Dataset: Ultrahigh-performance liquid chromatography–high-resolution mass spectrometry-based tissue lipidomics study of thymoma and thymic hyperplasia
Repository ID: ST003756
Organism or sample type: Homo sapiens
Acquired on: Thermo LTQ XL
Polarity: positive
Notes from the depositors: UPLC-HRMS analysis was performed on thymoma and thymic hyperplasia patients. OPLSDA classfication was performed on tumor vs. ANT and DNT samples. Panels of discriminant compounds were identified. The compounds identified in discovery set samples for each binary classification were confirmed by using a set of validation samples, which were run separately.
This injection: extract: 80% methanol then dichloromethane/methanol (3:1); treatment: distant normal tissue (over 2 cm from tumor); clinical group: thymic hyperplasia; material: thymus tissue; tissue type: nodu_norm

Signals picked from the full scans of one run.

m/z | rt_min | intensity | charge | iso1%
275.278 | 8.57 | 4.9e3 | - | -
119.089 | 8.57 | 2.7e3 | - | -
331.340 | 8.57 | 2.7e3 | - | -
384.324 | 8.58 | 5.2e3 | - | -
429.430 | 8.58 | 4.3e3 | - | -
428.392 | 8.58 | 4.1e3 | - | -
818.604 | 8.58 | 3.9e3 | - | -
168.016 | 8.58 | 3.0e3 | - | -
734.607 | 8.60 | 6.3e3 | - | -
384.365 | 8.60 | 6.3e3 | - | -
429.425 | 8.60 | 6.3e3 | - | -
385.340 | 8.60 | 5.4e3 | - | -
800.647 | 8.60 | 4.4e3 | - | -
279.094 | 8.60 | 3.7e3 | - | -
406.917 | 8.60 | 2.7e3 | - | -
756.589 | 8.62 | 1.7e4 | 1 | 55
760.655 | 8.62 | 3.9e3 | - | -
117.102 | 8.62 | 3.6e3 | - | -
296.186 | 8.62 | 3.3e3 | - | -
384.335 | 8.63 | 1.2e4 | - | -
409.017 | 8.63 | 4.4e3 | - | -
537.534 | 8.65 | 1.5e4 | - | -
582.592 | 8.65 | 1.2e4 | 1 | 48
191.086 | 8.65 | 4.7e3 | - | -
676.679 | 8.65 | 4.0e3 | - | -
334.112 | 8.65 | 3.3e3 | - | -
200.159 | 8.67 | 7.7e3 | - | -
338.324 | 8.68 | 4.9e3 | - | -
760.611 | 8.70 | 1.2e4 | - | -
538.536 | 8.70 | 6.2e3 | - | -
457.401 | 8.70 | 4.6e3 | - | -
218.061 | 8.70 | 3.0e3 | - | -
813.619 | 8.72 | 3.0e4 | - | -
692.522 | 8.72 | 4.6e3 | - | -
769.694 | 8.72 | 3.7e3 | - | -
444.398 | 8.72 | 3.7e3 | - | -
834.598 | 8.72 | 3.7e3 | - | -
125.071 | 8.72 | 3.4e3 | - | -
118.122 | 8.72 | 2.8e3 | - | -
729.552 | 8.72 | 2.6e3 | - | -
624.519 | 8.73 | 7.0e3 | 1 | 40
786.471 | 8.73 | 5.9e3 | - | -
785.598 | 8.73 | 3.7e3 | - | -
354.336 | 8.73 | 2.8e3 | - | -
752.559 | 8.75 | 2.3e4 | 1 | 42
198.294 | 8.75 | 1.4e4 | - | -
760.556 | 8.75 | 1.1e4 | - | -
902.568 | 8.75 | 1.1e4 | 1 | 49
800.638 | 8.75 | 6.3e3 | - | -
740.548 | 8.75 | 5.4e3 | - | -
339.331 | 8.75 | 4.9e3 | - | -
793.555 | 8.75 | 4.8e3 | - | -
790.669 | 8.75 | 4.4e3 | - | -
786.808 | 8.75 | 4.0e3 | - | -
757.555 | 8.75 | 3.7e3 | - | -
806.577 | 8.75 | 3.6e3 | - | -
296.259 | 8.75 | 3.4e3 | - | -
218.140 | 8.75 | 3.0e3 | - | -
565.538 | 8.75 | 3.0e3 | - | -
198.376 | 8.75 | 2.9e3 | - | -
738.543 | 8.76 | 3.9e4 | - | -
384.336 | 8.76 | 1.5e4 | - | -
412.777 | 8.76 | 1.0e4 | - | -
787.672 | 8.76 | 8.9e3 | - | -
814.621 | 8.76 | 8.1e3 | - | -
970.554 | 8.76 | 6.6e3 | - | -
196.904 | 8.76 | 5.8e3 | - | -
338.328 | 8.76 | 5.5e3 | - | -
810.564 | 8.76 | 4.2e3 | - | -
241.511 | 8.76 | 2.8e3 | - | -
424.301 | 8.76 | 2.7e3 | - | -
808.580 | 8.78 | 2.6e4 | 1 | 55
196.653 | 8.78 | 1.1e4 | - | -
824.553 | 8.78 | 5.1e3 | - | -
432.237 | 8.78 | 3.3e3 | - | -
186.149 | 8.78 | 3.2e3 | - | -
786.693 | 8.80 | 1.1e4 | 1 | 40
786.520 | 8.80 | 1.0e4 | 1 | 46
786.704 | 8.80 | 9.1e3 | 1 | 50
338.331 | 8.80 | 8.8e3 | - | -
786.446 | 8.80 | 6.7e3 | 3 | 78
652.549 | 8.80 | 5.6e3 | - | -
144.102 | 8.80 | 5.2e3 | - | -
1169.943 | 8.80 | 3.6e3 | - | -
787.453 | 8.80 | 3.3e3 | - | -
854.573 | 8.80 | 3.0e3 | - | -
786.349 | 8.80 | 2.9e3 | 2 | 152
786.545 | 8.81 | 1.6e4 | 1 | 44
739.546 | 8.81 | 1.6e4 | - | -
200.163 | 8.81 | 1.1e4 | - | -
786.481 | 8.81 | 9.3e3 | - | -
786.749 | 8.81 | 6.8e3 | - | -
764.560 | 8.81 | 6.2e3 | - | -
413.279 | 8.81 | 5.6e3 | - | -
942.561 | 8.81 | 5.1e3 | 1 | 72
786.863 | 8.81 | 3.9e3 | - | -
971.560 | 8.81 | 3.8e3 | - | -
198.124 | 8.81 | 3.2e3 | - | -
524.656 | 8.81 | 2.7e3 | - | -
786.650 | 8.83 | 2.2e4 | 1 | 44
429.370 | 8.83 | 8.9e3 | - | -
870.551 | 8.83 | 7.0e3 | - | -
171.992 | 8.83 | 6.0e3 | - | -
786.824 | 8.83 | 5.8e3 | - | -
385.342 | 8.83 | 5.2e3 | - | -
200.166 | 8.83 | 4.7e3 | - | -
284.295 | 8.83 | 3.4e3 | - | -
218.060 | 8.83 | 3.3e3 | - | -
198.213 | 8.83 | 2.8e3 | - | -
786.522 | 8.84 | 9.4e3 | - | -
787.505 | 8.84 | 4.0e3 | - | -
287.074 | 8.84 | 3.2e3 | - | -
103.111 | 8.86 | 3.9e4 | - | -
200.161 | 8.86 | 1.0e4 | - | -
787.534 | 8.86 | 8.6e3 | - | -
384.323 | 8.86 | 4.6e3 | - | -
874.574 | 8.86 | 3.9e3 | - | -
787.472 | 8.86 | 3.8e3 | - | -
117.102 | 8.86 | 3.7e3 | - | -
384.374 | 8.86 | 3.5e3 | - | -
639.495 | 8.86 | 3.4e3 | - | -
782.577 | 8.86 | 3.3e3 | - | -
286.238 | 8.86 | 3.2e3 | - | -
761.561 | 8.86 | 3.1e3 | - | -
429.439 | 8.86 | 3.1e3 | - | -
767.686 | 8.88 | 2.0e4 | 1 | 47
572.441 | 8.88 | 8.5e3 | - | -
760.623 | 8.88 | 5.2e3 | - | -
966.077 | 8.88 | 4.7e3 | - | -
431.383 | 8.88 | 3.6e3 | - | -
781.639 | 8.88 | 3.3e3 | - | -
241.522 | 8.88 | 3.3e3 | - | -
618.291 | 8.88 | 3.0e3 | - | -
856.526 | 8.88 | 2.7e3 | - | -
794.568 | 8.89 | 2.0e4 | - | -
714.542 | 8.89 | 1.0e4 | 1 | 59
428.336 | 8.89 | 5.9e3 | - | -
787.557 | 8.89 | 5.7e3 | 1 | 38
728.603 | 8.89 | 4.3e3 | - | -
315.457 | 8.89 | 3.3e3 | - | -
748.584 | 8.91 | 2.2e4 | - | -
540.534 | 8.91 | 1.4e4 | 1 | 45
139.050 | 8.91 | 3.6e3 | - | -
612.182 | 8.91 | 3.1e3 | - | -
686.572 | 8.91 | 3.0e3 | - | -
314.269 | 8.91 | 2.9e3 | - | -
658.539 | 8.93 | 7.8e3 | - | -
423.306 | 8.93 | 6.3e3 | - | -
429.424 | 8.93 | 4.7e3 | - | -
352.321 | 8.93 | 3.4e3 | - | -
627.510 | 8.93 | 3.3e3 | - | -
385.339 | 8.94 | 3.7e3 | - | -
768.602 | 8.94 | 3.4e3 | - | -
768.515 | 8.94 | 3.4e3 | - | -
795.571 | 8.96 | 9.4e3 | 1 | 34
787.574 | 8.96 | 9.3e3 | - | -
771.563 | 8.96 | 6.9e3 | - | -
768.527 | 8.96 | 5.5e3 | - | -
660.555 | 8.96 | 3.7e3 | - | -
200.156 | 8.96 | 3.6e3 | - | -
787.637 | 8.98 | 1.0e4 | - | -
385.363 | 8.98 | 2.9e3 | - | -
178.159 | 8.98 | 2.9e3 | - | -
550.627 | 8.99 | 1.0e4 | 1 | 49
790.532 | 8.99 | 4.5e3 | 1 | 72
659.543 | 8.99 | 4.0e3 | - | -
766.573 | 8.99 | 3.2e3 | - | -
129.102 | 8.99 | 3.2e3 | - | -
413.279 | 8.99 | 3.1e3 | - | -
761.616 | 8.99 | 3.1e3 | - | -
429.416 | 9.01 | 1.3e4 | 1 | 16
758.605 | 9.01 | 5.5e3 | - | -
428.384 | 9.01 | 4.5e3 | - | -
884.521 | 9.01 | 3.2e3 | - | -
430.396 | 9.01 | 3.2e3 | - | -
760.624 | 9.01 | 3.0e3 | - | -
145.017 | 9.01 | 2.9e3 | - | -
384.327 | 9.03 | 4.8e3 | - | -
432.414 | 9.03 | 2.7e3 | - | -
429.377 | 9.04 | 6.1e3 | - | -
429.431 | 9.04 | 4.3e3 | - | -
338.319 | 9.04 | 3.8e3 | - | -
284.331 | 9.06 | 3.0e3 | - | -
158.117 | 9.08 | 3.6e3 | - | -
319.304 | 9.08 | 2.9e3 | - | -
413.266 | 9.09 | 3.3e3 | - | -
796.620 | 9.11 | 1.1e4 | 1 | 49
733.621 | 9.11 | 8.4e3 | - | -
268.076 | 9.11 | 4.9e3 | - | -
385.360 | 9.11 | 3.9e3 | - | -
339.336 | 9.11 | 3.4e3 | - | -
344.228 | 9.11 | 2.8e3 | - | -
265.144 | 9.13 | 3.2e3 | - | -
770.617 | 9.13 | 3.1e3 | - | -
813.632 | 9.16 | 4.9e3 | - | -
734.623 | 9.16 | 4.5e3 | - | -
429.386 | 9.18 | 8.2e3 | - | -
231.117 | 9.18 | 4.5e3 | - | -
778.561 | 9.20 | 5.0e3 | - | -
786.528 | 9.20 | 4.3e3 | - | -
486.470 | 9.20 | 3.2e3 | - | -
178.159 | 9.20 | 3.1e3 | - | -
384.374 | 9.20 | 2.7e3 | - | -
152.071 | 9.21 | 2.8e3 | - | -
786.677 | 9.23 | 4.4e3 | - | -
138.091 | 9.23 | 4.3e3 | - | -
584.559 | 9.23 | 4.1e3 | 1 | 48
652.549 | 9.23 | 3.7e3 | - | -
434.323 | 9.23 | 3.4e3 | - | -
822.635 | 9.23 | 3.1e3 | - | -
786.701 | 9.23 | 2.8e3 | - | -
715.545 | 9.25 | 1.2e4 | - | -
356.940 | 9.26 | 2.8e3 | - | -
384.338 | 9.28 | 8.5e3 | - | -
712.233 | 9.28 | 6.3e3 | - | -
552.534 | 9.28 | 5.2e3 | 1 | 54
429.396 | 9.30 | 1.5e4 | - | -
787.584 | 9.30 | 8.9e3 | - | -
774.541 | 9.30 | 3.4e3 | - | -
786.714 | 9.30 | 3.0e3 | - | -
721.682 | 9.30 | 2.7e3 | - | -
714.543 | 9.31 | 3.0e4 | - | -
413.381 | 9.31 | 4.4e3 | - | -
966.111 | 9.31 | 3.9e3 | - | -
714.233 | 9.31 | 3.5e3 | - | -
905.936 | 9.33 | 1.1e4 | - | -
200.160 | 9.33 | 7.4e3 | - | -
745.612 | 9.33 | 6.7e3 | - | -
429.380 | 9.33 | 6.4e3 | - | -
820.620 | 9.33 | 6.3e3 | 1 | 53
572.441 | 9.33 | 6.2e3 | - | -
713.235 | 9.33 | 4.5e3 | - | -
111.055 | 9.33 | 3.8e3 | - | -
232.049 | 9.33 | 3.7e3 | - | -
388.253 | 9.33 | 3.4e3 | - | -
732.609 | 9.33 | 3.1e3 | - | -
875.574 | 9.33 | 3.1e3 | - | -
133.105 | 9.33 | 2.7e3 | - | -
716.549 | 9.33 | 2.7e3 | - | -
618.313 | 9.33 | 2.6e3 | - | -
748.584 | 9.35 | 2.5e4 | 1 | 51
688.195 | 9.35 | 7.6e3 | 1 | 41
540.534 | 9.35 | 6.7e3 | 1 | 35
766.535 | 9.35 | 5.7e3 | - | -
338.319 | 9.35 | 4.9e3 | - | -
161.071 | 9.35 | 3.6e3 | - | -
1185.041 | 9.35 | 2.8e3 | - | -
455.420 | 9.35 | 2.8e3 | - | -
198.294 | 9.36 | 1.1e4 | - | -
603.511 | 9.36 | 4.0e3 | 1 | 56
339.336 | 9.36 | 3.2e3 | - | -
331.340 | 9.36 | 2.7e3 | - | -
384.336 | 9.38 | 1.4e4 | 1 | 30
906.939 | 9.38 | 7.4e3 | 1 | 32
429.391 | 9.40 | 1.3e4 | 1 | 30
198.292 | 9.40 | 1.0e4 | - | -
688.206 | 9.40 | 5.4e3 | - | -
430.420 | 9.40 | 4.4e3 | - | -
383.335 | 9.40 | 4.0e3 | - | -
142.026 | 9.40 | 2.9e3 | - | -
767.538 | 9.40 | 2.8e3 | - | -
828.506 | 9.40 | 2.7e3 | - | -
172.133 | 9.41 | 6.3e3 | - | -
429.373 | 9.41 | 5.6e3 | - | -
151.096 | 9.41 | 3.3e3 | - | -
178.159 | 9.41 | 3.2e3 | - | -
300.202 | 9.41 | 3.1e3 | - | -
380.316 | 9.41 | 3.0e3 | - | -
472.446 | 9.41 | 2.9e3 | - | -
384.356 | 9.43 | 1.7e4 | - | -
200.162 | 9.43 | 7.2e3 | - | -
779.576 | 9.43 | 6.9e3 | - | -
766.573 | 9.43 | 3.0e3 | - | -
139.123 | 9.43 | 2.9e3 | - | -
750.591 | 9.43 | 2.8e3 | - | -
425.373 | 9.43 | 2.7e3 | - | -
144.065 | 9.43 | 2.6e3 | - | -
770.570 | 9.45 | 6.1e3 | - | -
744.530 | 9.45 | 3.9e3 | - | -
429.366 | 9.45 | 3.4e3 | - | -
385.339 | 9.47 | 4.6e3 | - | -
141.113 | 9.47 | 4.2e3 | - | -
429.433 | 9.47 | 3.3e3 | - | -
168.016 | 9.47 | 3.2e3 | - | -
603.502 | 9.48 | 3.9e3 | - | -
678.566 | 9.50 | 2.8e3 | - | -
780.583 | 9.50 | 2.7e3 | - | -
774.600 | 9.52 | 3.3e4 | 1 | 40
384.336 | 9.52 | 1.5e4 | - | -
429.419 | 9.52 | 1.3e4 | 1 | 30
966.161 | 9.52 | 3.4e3 | - | -
791.563 | 9.52 | 3.1e3 | - | -
287.074 | 9.52 | 2.8e3 | - | -
212.149 | 9.53 | 3.1e3 | - | -
218.061 | 9.53 | 3.0e3 | - | -
744.607 | 9.55 | 5.0e3 | - | -
334.112 | 9.57 | 2.7e3 | - | -
812.639 | 9.58 | 4.6e3 | - | -
429.396 | 9.60 | 1.4e4 | - | -
429.418 | 9.60 | 1.3e4 | - | -
174.055 | 9.60 | 3.8e3 | - | -
787.583 | 9.60 | 3.4e3 | - | -
384.377 | 9.60 | 3.0e3 | - | -
198.290 | 9.62 | 8.9e3 | - | -
790.557 | 9.62 | 5.5e3 | - | -
429.383 | 9.62 | 4.8e3 | - | -
429.377 | 9.62 | 3.8e3 | - | -
100.075 | 9.62 | 3.3e3 | - | -
384.336 | 9.64 | 1.2e4 | - | -
221.060 | 9.64 | 4.7e3 | - | -
273.494 | 9.64 | 3.8e3 | - | -
800.644 | 9.64 | 3.6e3 | - | -
339.331 | 9.64 | 3.6e3 | - | -
181.102 | 9.64 | 2.9e3 | - | -
184.181 | 9.64 | 2.7e3 | - | -
824.615 | 9.65 | 4.1e3 | - | -
466.497 | 9.71 | 5.5e3 | 1 | 43
113.071 | 9.72 | 3.7e3 | - | -
128.070 | 9.74 | 2.8e3 | - | -
762.601 | 9.79 | 5.0e3 | - | -
754.574 | 9.81 | 5.9e3 | 1 | 52
704.581 | 9.83 | 2.9e3 | - | -
660.555 | 9.85 | 9.0e3 | 1 | 40
822.634 | 9.85 | 5.6e3 | - | -
966.182 | 9.85 | 2.9e3 | - | -
152.070 | 9.86 | 5.5e3 | - | -
212.150 | 9.86 | 2.8e3 | - | -
344.228 | 9.86 | 2.8e3 | - | -
596.596 | 9.88 | 8.8e3 | 1 | 36
524.539 | 9.90 | 6.7e3 | 1 | 36
200.163 | 9.90 | 6.1e3 | - | -
338.327 | 9.90 | 4.5e3 | - | -
119.089 | 9.90 | 3.5e3 | - | -
584.523 | 9.91 | 7.9e3 | 1 | 40
823.639 | 9.91 | 2.8e3 | - | -
437.344 | 9.93 | 1.0e4 | - | -
612.555 | 9.93 | 4.5e3 | - | -
688.586 | 9.93 | 3.4e3 | - | -
429.396 | 9.95 | 1.2e4 | - | -
794.567 | 9.97 | 9.5e3 | 1 | 50
676.527 | 9.97 | 5.0e3 | 1 | 49
139.050 | 9.97 | 3.6e3 | - | -
178.037 | 9.97 | 3.5e3 | - | -
516.425 | 9.98 | 3.1e3 | - | -
429.364 | 9.98 | 2.7e3 | - | -
384.323 | 10.02 | 4.6e3 | - | -
401.410 | 10.04 | 4.9e3 | - | -
775.542 | 10.04 | 4.3e3 | - | -
272.938 | 10.04 | 2.6e3 | - | -
770.570 | 10.05 | 3.4e4 | 1 | 43
198.296 | 10.05 | 9.0e3 | - | -
429.431 | 10.05 | 6.7e3 | - | -
338.323 | 10.05 | 4.7e3 | - | -
194.118 | 10.07 | 5.7e3 | - | -
144.102 | 10.07 | 5.5e3 | - | -
384.368 | 10.07 | 4.3e3 | - | -
752.519 | 10.07 | 4.3e3 | - | -
429.367 | 10.07 | 4.2e3 | - | -
384.381 | 10.07 | 2.9e3 | - | -
156.138 | 10.07 | 2.7e3 | - | -
730.597 | 10.09 | 8.7e3 | 1 | 71
200.162 | 10.09 | 6.3e3 | - | -
595.612 | 10.09 | 5.1e3 | - | -
415.389 | 10.09 | 5.0e3 | - | -
429.445 | 10.09 | 3.5e3 | - | -
384.380 | 10.09 | 3.0e3 | - | -
445.399 | 10.09 | 2.8e3 | - | -
384.336 | 10.10 | 1.4e4 | - | -
774.539 | 10.10 | 7.2e3 | - | -
800.629 | 10.10 | 5.9e3 | - | -
675.675 | 10.10 | 4.0e3 | 1 | 57
166.086 | 10.10 | 3.4e3 | - | -
302.306 | 10.10 | 3.3e3 | - | -
596.616 | 10.10 | 3.3e3 | - | -
836.510 | 10.10 | 3.1e3 | 1 | 78
734.546 | 10.10 | 2.9e3 | - | -
273.254 | 10.12 | 1.5e4 | - | -
767.685 | 10.12 | 1.4e4 | 1 | 42
800.614 | 10.12 | 1.2e4 | 1 | 53
755.567 | 10.12 | 1.0e4 | - | -
338.331 | 10.12 | 6.9e3 | - | -
848.652 | 10.12 | 2.7e3 | - | -
725.528 | 10.14 | 3.0e3 | - | -
752.583 | 10.16 | 1.0e4 | 1 | 46
384.363 | 10.16 | 6.9e3 | - | -
868.525 | 10.16 | 3.3e3 | - | -
413.381 | 10.16 | 2.9e3 | - | -
732.552 | 10.16 | 2.6e3 | - | -
838.631 | 10.19 | 3.8e4 | - | -
200.164 | 10.19 | 5.8e3 | - | -
752.524 | 10.19 | 4.5e3 | - | -
194.061 | 10.19 | 3.8e3 | - | -
755.579 | 10.19 | 3.6e3 | - | -
430.423 | 10.19 | 3.4e3 | - | -
385.337 | 10.19 | 3.4e3 | - | -
130.122 | 10.19 | 2.7e3 | - | -
429.432 | 10.21 | 6.8e3 | - | -
333.334 | 10.21 | 2.8e3 | - | -
839.634 | 10.24 | 2.0e4 | 1 | 23
800.644 | 10.24 | 4.4e3 | - | -
